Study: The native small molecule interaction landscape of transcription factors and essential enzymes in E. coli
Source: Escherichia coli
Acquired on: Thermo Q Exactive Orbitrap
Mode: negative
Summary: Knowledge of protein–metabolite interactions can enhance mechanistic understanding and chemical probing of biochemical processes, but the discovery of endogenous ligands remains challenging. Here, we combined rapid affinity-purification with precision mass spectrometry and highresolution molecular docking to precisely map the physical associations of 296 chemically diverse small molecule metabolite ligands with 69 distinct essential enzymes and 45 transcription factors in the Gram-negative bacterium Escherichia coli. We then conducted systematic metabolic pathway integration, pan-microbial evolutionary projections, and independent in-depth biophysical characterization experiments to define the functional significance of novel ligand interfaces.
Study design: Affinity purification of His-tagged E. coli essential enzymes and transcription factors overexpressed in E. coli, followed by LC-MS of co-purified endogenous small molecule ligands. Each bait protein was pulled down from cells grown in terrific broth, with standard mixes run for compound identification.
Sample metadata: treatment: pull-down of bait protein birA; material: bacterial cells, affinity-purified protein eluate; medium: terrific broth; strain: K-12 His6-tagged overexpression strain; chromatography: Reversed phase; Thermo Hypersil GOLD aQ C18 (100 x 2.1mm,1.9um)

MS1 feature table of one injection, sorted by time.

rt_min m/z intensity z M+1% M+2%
0.96 128.009 5.1e4 - - -
0.98 309.119 1.2e5 - - -
0.98 217.107 1.2e5 - - -
0.98 124.003 1.2e5 - - -
0.98 201.112 1.1e5 - - -
0.98 244.119 1.1e5 - - -
0.98 167.034 1.1e5 - - -
0.98 119.975 1.1e5 - - -
0.98 273.098 1.1e5 - - -
0.98 246.073 1.1e5 - - -
0.98 199.060 1.1e5 - - -
0.98 353.145 1.1e5 - - -
0.98 155.034 1.1e5 - - -
0.98 325.150 1.1e5 - - -
0.98 247.082 1.0e5 - - -
0.98 261.098 1.0e5 - - -
0.98 226.986 1.0e5 - - -
0.98 337.150 9.9e4 - - -
0.98 341.145 9.8e4 - - -
0.98 361.150 9.8e4 - - -
0.98 263.113 9.8e4 - - -
0.98 149.951 9.8e4 - - -
0.98 210.076 9.7e4 - - -
0.98 228.087 9.7e4 - - -
0.98 443.213 9.4e4 - - -
0.98 224.803 9.3e4 - - -
0.98 295.818 9.2e4 - - -
0.98 124.039 9.1e4 - - -
0.98 317.124 9.1e4 - - -
0.98 257.066 9.1e4 - - -
0.98 154.997 9.1e4 - - -
0.98 209.045 9.0e4 - - -
0.98 355.161 9.0e4 - - -
0.98 278.994 8.8e4 - - -
0.98 112.014 8.8e4 - - -
0.98 255.087 8.6e4 - - -
0.98 227.055 8.4e4 - - -
0.98 283.059 8.4e4 - - -
0.98 307.140 8.3e4 - - -
0.98 160.035 8.2e4 - - -
0.98 367.161 8.2e4 - - -
0.98 277.093 8.1e4 - - -
0.98 183.065 8.0e4 - - -
0.98 305.124 8.0e4 - - -
0.98 166.050 7.9e4 - - -
0.98 241.996 7.9e4 - - -
0.98 269.078 7.9e4 - - -
0.98 139.002 7.7e4 - - -
0.98 215.128 7.7e4 - - -
0.98 241.071 7.5e4 - - -
0.98 169.013 7.4e4 - - -
0.98 202.071 7.4e4 - - -
0.98 140.070 7.1e4 - - -
0.98 289.093 6.7e4 - - -
0.98 188.092 6.6e4 - - -
0.98 291.108 6.5e4 - - -
0.98 226.071 6.5e4 - - -
0.98 303.108 6.5e4 - - -
0.98 137.939 6.2e4 - - -
0.98 285.098 5.9e4 - - -
0.98 247.118 5.9e4 - - -
0.98 226.108 5.8e4 - - -
0.98 212.056 4.2e4 - - -
1.00 291.145 1.2e5 - - -
1.00 213.076 1.2e5 - - -
1.00 257.103 1.1e5 - - -
1.00 159.102 1.0e5 - - -
1.00 196.097 1.0e5 - - -
1.00 271.118 9.8e4 - - -
1.00 130.943 9.6e4 - - -
1.00 225.076 9.2e4 - - -
1.00 229.107 9.1e4 - - -
1.00 229.144 8.5e4 - - -
1.00 241.144 8.2e4 - - -
1.00 257.139 8.2e4 - - -
1.00 333.155 8.0e4 - - -
1.00 287.113 7.7e4 - - -
1.00 347.171 7.0e4 - - -
1.00 211.097 6.0e4 - - -
1.00 239.092 4.4e4 - - -
1.02 248.973 1.1e5 - - -
1.02 116.933 5.8e4 - - -
1.04 207.138 1.0e5 - - -
1.04 194.045 9.7e4 - - -
1.04 195.065 9.3e4 - - -
1.06 145.086 1.1e5 - - -
1.06 147.065 1.1e5 - - -
1.10 124.982 1.2e5 - - -
1.12 337.920 1.2e5 - - -
1.12 196.966 1.2e5 - - -
1.12 587.863 1.1e5 - - -
1.13 119.052 1.2e5 - - -
1.13 710.746 1.2e5 - - -
1.13 164.977 9.1e4 - - -
1.15 841.719 9.9e4 - - -
1.17 323.882 1.2e5 - - -
1.17 376.884 9.2e4 - - -
1.19 237.931 1.2e5 - - -
1.21 378.885 1.2e5 - - -
1.21 253.927 7.5e4 - - -
1.21 156.954 6.5e4 - - -
1.23 476.836 1.1e5 - - -
1.23 520.845 7.1e4 - - -
1.23 199.954 6.9e4 - - -
1.25 860.701 1.1e5 - - -
1.25 167.052 1.0e5 - - -
1.25 132.899 8.7e4 - - -
1.25 343.879 7.8e4 - - -
1.25 169.031 7.6e4 - - -
1.25 469.859 6.8e4 - - -
1.25 127.896 6.4e4 - - -
1.25 238.928 6.4e4 - - -
1.25 137.891 6.0e4 - - -
1.27 166.039 1.2e5 - - -
1.29 167.037 7.8e4 - - -
1.29 296.908 6.1e4 - - -
1.31 159.102 6.4e4 - - -
1.33 248.973 5.3e4 - - -
1.33 428.835 5.3e4 - - -
1.33 207.952 5.0e4 - - -
1.33 163.039 4.5e4 - - -
1.35 284.867 1.1e5 - - -
1.35 331.893 6.0e4 - - -
1.37 350.839 5.2e4 - - -
1.37 116.070 3.7e4 - - -
1.39 244.874 1.0e5 - - -
1.39 390.831 7.0e4 - - -
1.41 247.082 3.5e4 - - -
1.41 218.895 2.9e4 - - -
1.41 122.031 2.9e4 - - -
1.43 217.071 4.5e4 - - -
1.45 185.044 5.2e4 - - -
1.45 203.055 4.0e4 - - -
1.45 261.097 2.4e4 - - -
1.45 234.157 2.3e4 - - -
1.47 110.035 2.8e4 - - -
1.49 136.961 6.1e4 - - -
1.49 219.087 4.4e4 - - -
1.49 911.700 3.1e4 - - -
1.49 130.058 3.0e4 - - -
1.49 229.071 2.6e4 - - -
1.49 275.113 2.5e4 - - -
1.51 214.108 1.2e5 - - -
1.51 125.899 9.3e4 - - -
1.51 111.007 3.3e4 - - -
1.51 325.293 2.9e4 - - -
1.51 273.098 2.4e4 - - -
1.51 201.095 1.9e4 - - -
1.51 1038.666 1.9e4 - - -
1.53 191.107 3.3e4 - - -
1.53 261.134 3.3e4 - - -
1.53 214.832 2.7e4 - - -
1.53 158.089 2.5e4 - - -
1.53 146.045 2.3e4 - - -
1.53 206.897 2.3e4 - - -
1.55 277.129 7.5e4 - - -
1.55 198.040 6.4e4 - - -
1.55 289.129 3.8e4 - - -
1.55 169.848 2.3e4 - - -
1.55 215.055 2.2e4 - - -
1.55 179.055 1.8e4 - - -
1.57 170.081 9.9e4 - - -
1.57 245.102 4.8e4 - - -
1.57 126.091 3.9e4 - - -
1.57 162.048 1.8e4 - - -
1.59 259.118 5.0e4 - - -
1.59 152.034 4.5e4 - - -
1.59 118.028 2.1e4 - - -
1.62 168.029 2.9e4 - - -
1.62 228.124 2.5e4 - - -
1.62 137.034 2.4e4 - - -
1.62 172.105 2.3e4 - - -
1.64 156.920 6.2e4 - - -
1.64 331.283 2.4e4 - - -
1.66 195.138 1.9e4 - - -
1.68 118.941 2.5e4 - - -
1.72 125.899 3.5e4 - - -
1.74 314.899 1.7e4 - - -
1.76 113.034 2.9e4 - - -
1.76 257.239 2.5e4 - - -
1.76 368.383 2.0e4 - - -
1.76 270.215 1.4e4 - - -
1.78 231.175 1.4e4 - - -
1.78 207.050 1.4e4 - - -
1.80 330.308 1.6e4 - - -
1.80 324.914 1.6e4 - - -
1.80 139.050 1.6e4 - - -
1.80 215.009 1.4e4 - - -
1.83 207.102 1.7e4 - - -
1.85 237.134 2.0e4 - - -
1.85 234.932 1.8e4 - - -
1.85 189.127 1.6e4 - - -
1.85 169.015 1.4e4 - - -
1.87 633.294 1.6e4 - - -
1.91 346.852 2.1e4 - - -
1.91 156.954 1.4e4 - - -
1.91 141.029 1.3e4 - - -
1.95 109.028 1.7e4 - - -
1.95 426.839 1.3e4 - - -
1.95 168.102 1.1e4 - - -
